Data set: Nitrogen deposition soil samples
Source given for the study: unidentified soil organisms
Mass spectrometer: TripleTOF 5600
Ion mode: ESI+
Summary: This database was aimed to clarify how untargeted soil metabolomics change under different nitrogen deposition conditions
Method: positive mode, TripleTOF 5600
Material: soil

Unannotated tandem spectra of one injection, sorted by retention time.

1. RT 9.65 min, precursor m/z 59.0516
Trace (0-5%): [41.043; 42.034; 42.895; 44.027]
Minor (5-20%): [42.013; 59.053]
Dominant (50-100%): [43.022]

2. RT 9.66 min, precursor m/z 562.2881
Minor (5-20%): [81.072; 145.103; 155.074; 345.143; 345.164; 527.448]
Major (20-50%): [544.464; 545.272]
Dominant (50-100%): [173.081; 545.249]

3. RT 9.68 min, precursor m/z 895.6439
Minor (5-20%): [384.321; 386.360; 665.606; 665.629; 683.594]
Major (20-50%): [401.352; 665.583; 701.615]
Dominant (50-100%): [195.038; 895.644]

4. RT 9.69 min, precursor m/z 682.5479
Trace (0-5%): [100.113; 217.155; 364.359; 383.235]
Minor (5-20%): [365.365; 381.386; 665.517]
Major (20-50%): [382.387; 664.642]
Dominant (50-100%): [646.632]

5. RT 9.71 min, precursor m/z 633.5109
Minor (5-20%): [107.090; 116.967; 277.220; 351.249; 412.362; 598.482; 615.498]
Major (20-50%): [598.460; 616.466]
Dominant (50-100%): [633.508]

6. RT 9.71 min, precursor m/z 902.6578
Major (20-50%): [125.095; 157.121; 285.208; 299.224; 441.321; 583.419; 743.521; 743.579]
Dominant (50-100%): [267.195; 902.661]

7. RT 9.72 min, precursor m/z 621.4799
Minor (5-20%): [133.099; 195.038]
Major (20-50%): [95.090; 97.102; 135.117; 157.104; 603.475]
Dominant (50-100%): [568.430; 586.438; 586.467]

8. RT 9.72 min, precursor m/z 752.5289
Trace (0-5%): [734.509; 734.621; 734.647]
Minor (5-20%): [135.114; 423.365; 734.558; 734.576; 735.539]
Major (20-50%): [734.597]
Dominant (50-100%): [752.537]

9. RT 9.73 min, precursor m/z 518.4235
Minor (5-20%): [46.068; 100.118; 161.132; 483.416; 501.403]
Major (20-50%): [500.437]
Dominant (50-100%): [518.423]

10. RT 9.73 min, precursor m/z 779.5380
Trace (0-5%): [579.503]
Minor (5-20%): [245.227; 353.148; 450.366; 579.519; 744.573; 761.596; 761.628; 762.528]
Dominant (50-100%): [779.536]

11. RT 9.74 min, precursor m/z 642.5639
Trace (0-5%): [626.408]
Minor (5-20%): [129.055; 385.297; 505.351; 519.333; 589.497; 607.476; 619.482]
Dominant (50-100%): [105.070; 625.408]

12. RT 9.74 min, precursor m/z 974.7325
Major (20-50%): [399.274; 633.527; 769.582; 859.679; 877.702; 903.687]
Dominant (50-100%): [711.538; 877.663; 921.698; 957.658]

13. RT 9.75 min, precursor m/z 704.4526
Minor (5-20%): [105.070; 385.304; 387.341; 402.364; 666.607; 669.630; 704.454]
Major (20-50%): [80.050; 625.414]
Dominant (50-100%): [668.606]

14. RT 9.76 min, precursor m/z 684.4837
Minor (5-20%): [105.072; 384.320; 385.335; 401.349; 648.623; 649.598]
Major (20-50%): [383.395; 648.657; 649.516]
Dominant (50-100%): [666.603]

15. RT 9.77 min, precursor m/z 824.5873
Minor (5-20%): [355.302; 401.348; 491.346; 529.391; 665.621; 753.521; 771.561]
Major (20-50%): [384.329; 824.593]
Dominant (50-100%): [789.553]

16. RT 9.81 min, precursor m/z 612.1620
Minor (5-20%): [181.092; 207.031; 266.993; 357.081; 371.079; 577.491]
Major (20-50%): [223.063; 297.085]
Dominant (50-100%): [281.050; 355.069]

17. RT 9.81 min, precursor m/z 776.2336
Minor (5-20%): [223.064]
Major (20-50%): [267.001; 281.053; 341.017; 429.089; 445.119; 503.109; 776.233]
Dominant (50-100%): [355.072; 371.103]

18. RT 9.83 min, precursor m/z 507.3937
Trace (0-5%): [178.150]
Minor (5-20%): [94.066; 195.040; 196.044; 339.244; 381.299]
Dominant (50-100%): [220.169; 262.216; 304.265; 507.396]

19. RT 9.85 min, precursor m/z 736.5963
Minor (5-20%): [86.097; 427.359; 447.394; 493.405; 701.500]
Major (20-50%): [245.188; 312.329; 475.393; 606.488]
Dominant (50-100%): [719.562]

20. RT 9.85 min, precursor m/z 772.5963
Minor (5-20%): [80.051; 86.098; 358.268; 421.380; 467.389; 580.471; 754.575]
Major (20-50%): [245.187; 449.377]
Dominant (50-100%): [693.549]

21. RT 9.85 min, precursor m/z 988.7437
Major (20-50%): [329.243; 755.670; 935.677; 935.717; 953.708]
Dominant (50-100%): [725.554; 773.682; 873.712; 891.706; 917.683]

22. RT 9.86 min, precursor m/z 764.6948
Minor (5-20%): [111.118; 245.183; 409.335; 423.370; 719.558; 729.608; 764.695]
Major (20-50%): [427.374]
Dominant (50-100%): [338.340; 427.352]

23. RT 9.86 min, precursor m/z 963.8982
Trace (0-5%): [494.399; 945.874; 945.902]
Minor (5-20%): [381.385; 645.642; 645.668; 946.717]
Major (20-50%): [663.636]
Dominant (50-100%): [645.619; 963.912]

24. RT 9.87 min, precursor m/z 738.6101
Major (20-50%): [467.392; 703.590]
Dominant (50-100%): [245.188; 312.327; 421.378; 427.358; 449.371; 580.469; 693.536; 693.567]

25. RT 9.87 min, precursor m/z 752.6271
Minor (5-20%): [245.186; 338.337; 421.381; 449.388; 463.343; 467.379; 562.457; 580.480]
Major (20-50%): [693.538]
Dominant (50-100%): [752.634]

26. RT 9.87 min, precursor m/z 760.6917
Trace (0-5%): [355.297; 413.354; 683.637; 743.522]
Minor (5-20%): [725.547]
Major (20-50%): [384.326; 401.354; 683.603]
Dominant (50-100%): [665.595; 701.621]

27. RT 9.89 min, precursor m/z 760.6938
Trace (0-5%): [355.297; 443.374; 725.597]
Minor (5-20%): [683.610; 701.572; 760.692]
Major (20-50%): [384.329; 401.356]
Dominant (50-100%): [665.598; 701.621]

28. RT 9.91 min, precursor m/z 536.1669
Minor (5-20%): [415.034; 501.414; 519.119; 519.149]
Major (20-50%): [147.066; 326.963; 341.018; 503.099; 536.168]
Dominant (50-100%): [281.051]

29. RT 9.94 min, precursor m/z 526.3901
Trace (0-5%): [109.099; 121.100; 147.115]
Minor (5-20%): [95.087; 445.436]
Major (20-50%): [491.436; 491.468]
Dominant (50-100%): [80.051]

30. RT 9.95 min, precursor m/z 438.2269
Trace (0-5%): [121.101; 223.119]
Minor (5-20%): [91.056; 105.069; 239.148]
Major (20-50%): [107.050; 133.065; 163.074; 181.084]
Dominant (50-100%): [393.396]

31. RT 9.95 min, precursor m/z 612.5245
Major (20-50%): [163.076; 299.263; 423.368; 559.473; 577.499]
Dominant (50-100%): [576.534; 577.465; 594.529; 594.546; 595.453]

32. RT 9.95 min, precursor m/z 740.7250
Minor (5-20%): [364.365; 381.378; 381.394; 681.682; 722.588]
Major (20-50%): [645.593; 705.576]
Dominant (50-100%): [645.625; 663.643; 681.650]

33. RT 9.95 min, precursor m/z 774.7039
Major (20-50%): [74.098; 381.382; 683.600; 740.553; 740.597; 774.701]
Dominant (50-100%): [665.566; 665.595; 701.610; 721.550]

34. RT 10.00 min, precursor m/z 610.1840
Minor (5-20%): [431.385; 593.453]
Major (20-50%): [147.065; 221.083; 335.249; 592.533; 593.480]
Dominant (50-100%): [355.068; 575.451; 610.191]

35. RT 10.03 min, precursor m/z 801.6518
Trace (0-5%): [355.331; 385.321; 393.280; 393.399; 401.359; 402.352; 702.628; 748.622]
Minor (5-20%): [666.597]
Dominant (50-100%): [393.316]

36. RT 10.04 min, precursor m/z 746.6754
Trace (0-5%): [355.299; 699.413; 702.624]
Minor (5-20%): [693.623; 746.680]
Major (20-50%): [384.327; 401.352; 683.615]
Dominant (50-100%): [665.598; 701.613]

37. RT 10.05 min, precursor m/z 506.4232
Minor (5-20%): [73.045; 80.049; 471.415; 478.470]
Major (20-50%): [60.083; 149.029; 341.014; 464.404]
Dominant (50-100%): [429.083; 506.422]

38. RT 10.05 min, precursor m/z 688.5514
Major (20-50%): [384.324; 393.328; 477.503; 625.487; 652.589; 670.591; 671.537]
Dominant (50-100%): [388.356; 639.583; 688.560]

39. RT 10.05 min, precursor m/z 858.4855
Minor (5-20%): [119.088; 430.382; 805.588; 840.699]
Major (20-50%): [573.301; 660.587; 840.665]
Dominant (50-100%): [427.251; 678.608; 707.395]

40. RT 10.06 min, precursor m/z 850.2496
Minor (5-20%): [267.001; 503.108; 815.211]
Major (20-50%): [281.054; 341.019; 429.087; 445.120; 850.239]
Dominant (50-100%): [355.072; 371.104]

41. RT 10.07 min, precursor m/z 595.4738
Minor (5-20%): [159.124]
Major (20-50%): [109.099; 189.163; 191.184; 203.178; 578.484; 595.468]
Dominant (50-100%): [407.367; 560.458; 577.523]

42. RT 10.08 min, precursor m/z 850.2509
Minor (5-20%): [267.000; 297.085; 503.104]
Major (20-50%): [281.051; 341.021; 429.090; 445.119; 850.252]
Dominant (50-100%): [355.070; 371.100]

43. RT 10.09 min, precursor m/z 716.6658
Trace (0-5%): [680.603; 681.595; 699.609]
Minor (5-20%): [401.352]
Major (20-50%): [358.308; 375.337; 384.325; 657.593]
Dominant (50-100%): [639.581; 679.575]

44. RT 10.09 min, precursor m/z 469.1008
Trace (0-5%): [244.828]
Minor (5-20%): [434.407]
Dominant (50-100%): [469.100]

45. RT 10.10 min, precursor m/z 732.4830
Major (20-50%): [105.071; 384.326; 401.356; 642.558; 669.611; 696.614; 701.627]
Dominant (50-100%): [80.051; 653.451; 665.604]

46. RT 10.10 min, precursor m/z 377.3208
Major (20-50%): [83.084; 129.066; 157.099; 157.107; 199.145; 237.163]
Dominant (50-100%): [69.071; 251.175; 252.182; 253.189]

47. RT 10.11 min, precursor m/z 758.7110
Major (20-50%): [102.129; 384.321; 395.356; 411.315; 695.649; 722.525]
Dominant (50-100%): [619.631; 641.573; 705.579; 758.715]

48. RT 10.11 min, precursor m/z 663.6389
Trace (0-5%): [100.112; 628.481]
Minor (5-20%): [364.353]
Major (20-50%): [381.378; 663.637]
Dominant (50-100%): [645.621]

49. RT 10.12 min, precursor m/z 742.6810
Trace (0-5%): [706.585]
Minor (5-20%): [683.622; 683.649; 705.541; 705.618]
Major (20-50%): [384.327; 401.354; 683.602; 705.586]
Dominant (50-100%): [665.600]

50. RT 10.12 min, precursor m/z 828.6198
Trace (0-5%): [265.179; 743.559]
Minor (5-20%): [319.228; 384.332; 407.311; 479.335; 743.518; 761.558]
Major (20-50%): [461.329]
Dominant (50-100%): [828.617]

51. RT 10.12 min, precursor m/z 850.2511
Minor (5-20%): [223.066; 267.000; 815.207; 828.591]
Major (20-50%): [281.054; 341.016; 371.099; 445.124; 850.245]
Dominant (50-100%): [355.071]

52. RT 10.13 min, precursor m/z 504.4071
Minor (5-20%): [74.099; 85.068; 121.099; 155.073; 174.128; 445.435; 451.411; 486.410; 486.441]
Dominant (50-100%): [80.052]

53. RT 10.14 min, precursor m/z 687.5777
Minor (5-20%): [404.369]
Major (20-50%): [382.391; 386.340; 615.548; 633.532; 669.573]
Dominant (50-100%): [384.324; 387.346; 597.521; 669.621]

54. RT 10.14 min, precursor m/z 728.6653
Trace (0-5%): [355.304; 367.295; 647.630; 710.577]
Minor (5-20%): [693.597]
Major (20-50%): [384.329; 401.354; 683.605; 705.590]
Dominant (50-100%): [665.602]

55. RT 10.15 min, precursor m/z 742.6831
Trace (0-5%): [355.291; 367.302; 647.621; 689.519]
Minor (5-20%): [666.602]
Major (20-50%): [384.330; 401.354; 742.689]
Dominant (50-100%): [665.600; 683.608]

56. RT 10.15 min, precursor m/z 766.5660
Minor (5-20%): [145.051; 384.340; 569.523; 685.538; 707.554; 731.601; 749.497; 749.536]
Major (20-50%): [551.474]
Dominant (50-100%): [569.479]

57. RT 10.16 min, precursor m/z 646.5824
Major (20-50%): [163.141; 395.374; 593.525; 610.542]
Dominant (50-100%): [355.284; 593.493; 610.509; 611.504; 611.521; 628.445]

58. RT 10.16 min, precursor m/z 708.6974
Trace (0-5%): [637.547; 645.699; 673.556; 690.611; 691.532]
Minor (5-20%): [100.113; 364.354]
Major (20-50%): [381.388]
Dominant (50-100%): [645.617; 663.633]

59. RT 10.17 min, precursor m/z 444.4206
Trace (0-5%): [81.073]
Minor (5-20%): [73.029; 121.059; 136.107; 360.351]
Major (20-50%): [94.064; 402.394]
Dominant (50-100%): [360.320; 402.365; 444.415]

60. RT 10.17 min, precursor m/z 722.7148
Minor (5-20%): [100.111; 364.350; 663.667; 704.540; 705.513; 705.635]
Major (20-50%): [381.387; 669.589]
Dominant (50-100%): [645.622; 663.634]

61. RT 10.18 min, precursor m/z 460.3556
Trace (0-5%): [121.062; 213.109; 255.148; 381.271]
Minor (5-20%): [339.235; 381.291; 437.345]
Dominant (50-100%): [419.328]

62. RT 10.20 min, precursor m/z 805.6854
Trace (0-5%): [135.080; 165.167; 269.191]
Minor (5-20%): [83.087; 275.278; 313.253; 805.695]
Major (20-50%): [121.066]
Dominant (50-100%): [397.346; 409.348]

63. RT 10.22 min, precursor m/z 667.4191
Trace (0-5%): [385.329; 649.606]
Minor (5-20%): [384.328; 386.341; 621.408; 621.440; 631.610; 649.516]
Major (20-50%): [649.650]
Dominant (50-100%): [599.429]

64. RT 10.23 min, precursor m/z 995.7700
Trace (0-5%): [312.301; 599.395; 623.484]
Minor (5-20%): [419.335; 599.468]
Major (20-50%): [995.779]
Dominant (50-100%): [599.428]

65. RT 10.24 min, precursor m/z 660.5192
Minor (5-20%): [181.123; 347.190; 411.369; 607.515; 625.590]
Major (20-50%): [607.466; 625.504; 642.503]
Dominant (50-100%): [625.475; 643.481]

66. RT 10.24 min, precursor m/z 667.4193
Minor (5-20%): [384.311; 384.326; 385.332; 401.371; 403.365; 599.457; 649.657]
Major (20-50%): [621.403; 649.633]
Dominant (50-100%): [599.422]

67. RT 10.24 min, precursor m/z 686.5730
Minor (5-20%): [384.324; 385.332; 401.353; 403.367; 609.497; 669.629; 686.576]
Major (20-50%): [386.344; 387.343]
Dominant (50-100%): [668.611]

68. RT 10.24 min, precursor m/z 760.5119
Trace (0-5%): [119.086; 681.466]
Minor (5-20%): [681.491; 683.585; 683.609; 760.516]
Major (20-50%): [384.322; 401.350]
Dominant (50-100%): [665.595; 701.615]

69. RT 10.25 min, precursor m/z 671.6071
Trace (0-5%): [384.336; 599.524]
Minor (5-20%): [355.306; 384.320; 389.359; 401.345; 635.572; 671.603]
Major (20-50%): [372.323]
Dominant (50-100%): [653.595]

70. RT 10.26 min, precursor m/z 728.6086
Minor (5-20%): [649.480; 649.553; 665.572; 683.605; 683.633; 692.602; 710.530]
Major (20-50%): [384.330; 401.357]
Dominant (50-100%): [665.594]

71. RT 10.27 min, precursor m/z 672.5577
Minor (5-20%): [165.093; 264.266; 282.282; 373.331; 385.329; 609.489; 654.553; 672.554]
Major (20-50%): [636.594]
Dominant (50-100%): [654.603]

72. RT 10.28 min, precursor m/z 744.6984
Major (20-50%): [276.273; 384.320; 386.350; 397.352; 564.505; 681.597; 685.620; 744.700]
Dominant (50-100%): [667.603; 726.553]

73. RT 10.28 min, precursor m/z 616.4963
Major (20-50%): [89.060; 229.220; 393.345; 411.366; 413.375; 563.522; 581.515]
Dominant (50-100%): [393.360; 395.363; 599.455]

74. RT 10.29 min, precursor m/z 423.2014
Major (20-50%): [67.059; 95.086; 105.070; 108.053; 121.105; 159.116]
Dominant (50-100%): [81.073; 107.050; 133.062; 134.070]

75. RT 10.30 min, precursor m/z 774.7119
Minor (5-20%): [395.360; 411.372]
Major (20-50%): [74.098; 384.325; 401.352; 701.614; 701.642; 721.564; 774.715]
Dominant (50-100%): [665.587]

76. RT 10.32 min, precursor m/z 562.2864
Trace (0-5%): [129.054]
Minor (5-20%): [111.045; 155.079; 195.035; 201.109; 368.388; 562.294]
Major (20-50%): [173.082; 345.157]
Dominant (50-100%): [545.268]

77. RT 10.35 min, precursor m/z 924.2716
Minor (5-20%): [281.051; 411.364; 503.103; 889.249]
Major (20-50%): [341.020; 445.125]
Dominant (50-100%): [355.070; 371.103; 429.089; 924.267]

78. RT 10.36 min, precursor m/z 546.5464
Minor (5-20%): [75.048]
Major (20-50%): [121.067; 133.088; 291.249; 303.294; 411.344; 511.359]
Dominant (50-100%): [136.111; 511.500; 529.367]

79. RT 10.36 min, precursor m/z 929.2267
Minor (5-20%): [121.064; 356.066; 357.072; 359.074; 372.106; 373.103; 375.104; 411.342]
Major (20-50%): [411.367]
Dominant (50-100%): [929.228]

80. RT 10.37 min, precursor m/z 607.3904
Trace (0-5%): [495.304; 589.525]
Minor (5-20%): [327.072; 493.692; 589.481]
Major (20-50%): [383.142]
Dominant (50-100%): [439.201; 495.265; 551.324; 607.385]

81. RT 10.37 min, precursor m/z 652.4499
Trace (0-5%): [383.145]
Minor (5-20%): [339.291; 439.211; 629.405; 634.641]
Major (20-50%): [551.319; 617.518]
Dominant (50-100%): [495.265; 607.391; 652.441]

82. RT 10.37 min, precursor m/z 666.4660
Minor (5-20%): [381.382; 382.390; 383.134; 383.402; 439.200; 551.320]
Major (20-50%): [495.268; 607.386; 666.475]
Dominant (50-100%): [648.635]

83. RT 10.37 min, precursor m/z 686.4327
Minor (5-20%): [384.327; 401.352; 402.354; 403.367; 668.576; 669.627]
Major (20-50%): [80.051; 386.340; 387.351]
Dominant (50-100%): [668.616]

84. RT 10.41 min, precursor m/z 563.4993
Trace (0-5%): [163.147; 276.228]
Minor (5-20%): [95.088; 173.087; 282.279; 318.284; 360.320; 527.465]
Dominant (50-100%): [546.264; 563.496]

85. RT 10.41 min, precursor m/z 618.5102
Trace (0-5%): [111.052; 145.107; 159.117; 165.085; 201.113; 299.271; 334.250]
Minor (5-20%): [600.464; 618.515]
Dominant (50-100%): [395.366]

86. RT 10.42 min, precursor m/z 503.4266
Trace (0-5%): [45.036; 250.216]
Minor (5-20%): [93.069; 219.135; 303.236; 321.253; 341.023; 486.394]
Dominant (50-100%): [485.409]

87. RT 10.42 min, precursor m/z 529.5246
Trace (0-5%): [79.057; 111.118; 133.064]
Minor (5-20%): [85.101; 93.058; 109.103; 117.092]
Dominant (50-100%): [511.429]

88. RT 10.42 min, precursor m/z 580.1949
Trace (0-5%): [207.030; 503.134]
Minor (5-20%): [147.063; 265.025; 521.110; 562.489; 562.531]
Major (20-50%): [223.069; 503.100]
Dominant (50-100%): [281.052]

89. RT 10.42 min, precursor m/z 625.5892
Minor (5-20%): [338.284; 411.354; 495.263; 552.349; 608.353; 625.583]
Major (20-50%): [552.323; 591.506]
Dominant (50-100%): [496.260; 608.394]

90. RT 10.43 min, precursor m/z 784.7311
Trace (0-5%): [100.111; 685.672; 720.596]
Minor (5-20%): [384.328; 386.343; 401.350; 403.372]
Major (20-50%): [685.624; 784.734]
Dominant (50-100%): [667.614]

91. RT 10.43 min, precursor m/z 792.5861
Trace (0-5%): [384.318; 401.350; 403.360; 724.597; 757.535]
Minor (5-20%): [386.333; 667.599; 707.656; 708.598]
Dominant (50-100%): [707.600]

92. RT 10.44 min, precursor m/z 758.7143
Minor (5-20%): [384.324; 384.340; 401.345; 401.370; 403.363; 685.624]
Major (20-50%): [74.098]
Dominant (50-100%): [386.343; 667.610; 758.715]

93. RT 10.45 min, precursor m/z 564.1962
Minor (5-20%): [93.073; 147.069; 318.291]
Major (20-50%): [89.058; 360.332]
Dominant (50-100%): [46.069; 547.262]

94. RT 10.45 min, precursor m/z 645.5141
Trace (0-5%): [418.243; 474.357; 475.314; 608.412]
Minor (5-20%): [362.185; 418.261; 530.403]
Major (20-50%): [530.372]
Dominant (50-100%): [474.311; 586.438]

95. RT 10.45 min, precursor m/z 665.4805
Trace (0-5%): [418.251]
Minor (5-20%): [100.113; 364.358; 366.374; 381.384; 474.310; 530.373; 586.438]
Major (20-50%): [383.400]
Dominant (50-100%): [647.642]

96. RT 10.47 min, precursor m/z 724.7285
Trace (0-5%): [100.113; 364.358; 366.372]
Minor (5-20%): [381.385; 383.398]
Dominant (50-100%): [647.644; 665.653]

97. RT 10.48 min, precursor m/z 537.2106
Minor (5-20%): [148.066; 326.966; 342.018; 520.139]
Major (20-50%): [147.066; 327.967; 416.037; 504.107]
Dominant (50-100%): [281.051; 282.051]

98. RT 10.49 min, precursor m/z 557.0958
Minor (5-20%): [73.048; 131.034; 221.086; 248.990; 299.060]
Major (20-50%): [147.065; 207.035; 326.964]
Dominant (50-100%): [265.019; 281.052]

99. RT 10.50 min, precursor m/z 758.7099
Trace (0-5%): [713.682]
Minor (5-20%): [384.326; 386.344; 401.352; 403.373; 550.512]
Major (20-50%): [74.098; 685.626]
Dominant (50-100%): [667.619; 758.707]

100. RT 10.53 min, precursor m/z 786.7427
Major (20-50%): [386.336; 403.371; 665.656; 667.609; 669.628; 685.613; 687.644]
Dominant (50-100%): [102.128; 647.645; 786.738]
